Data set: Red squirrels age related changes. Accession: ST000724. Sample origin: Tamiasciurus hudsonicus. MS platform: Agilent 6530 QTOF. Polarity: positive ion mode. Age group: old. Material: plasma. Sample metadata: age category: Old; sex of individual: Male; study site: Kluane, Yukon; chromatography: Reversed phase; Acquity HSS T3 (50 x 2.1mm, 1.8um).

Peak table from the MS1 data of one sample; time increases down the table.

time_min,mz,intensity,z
20.25,387.215,2.9e3,-
20.28,140.994,3.6e3,-
20.30,267.193,5.9e3,-
20.30,310.236,4.2e3,-
20.30,288.253,3.1e3,-
20.31,225.150,1.4e4,1
20.31,227.200,3.0e3,-
20.31,129.981,3.0e3,-
20.32,251.198,2.8e3,-
20.33,511.340,3.6e3,1
20.35,415.283,3.4e3,-
20.35,635.377,3.2e3,1
20.35,303.208,8.2e3,1
20.35,237.185,4.2e3,1
20.35,179.143,3.4e3,-
20.36,277.179,9.3e3,1
20.37,455.303,3.0e3,-
20.37,307.193,2.7e3,-
20.38,247.168,3.0e3,-
20.40,337.236,9.6e3,1
20.40,221.154,6.7e3,1
20.40,391.247,3.3e3,1
20.41,404.267,4.0e3,-
20.42,409.221,1.3e4,1
20.42,369.230,3.1e3,-
20.43,266.210,4.7e3,-
20.43,244.227,4.3e3,-
20.44,295.194,4.6e3,-
20.45,243.136,4.7e3,1
20.45,251.200,2.9e3,-
20.46,478.322,7.7e3,1
20.46,291.195,6.9e3,1
20.46,365.231,5.2e3,1
20.46,239.665,5.0e3,2
20.46,343.227,4.2e3,1
20.46,255.197,3.2e3,-
20.47,317.212,2.8e3,-
20.49,391.277,3.5e3,-
20.49,139.967,2.7e3,-
20.50,413.268,2.7e3,-
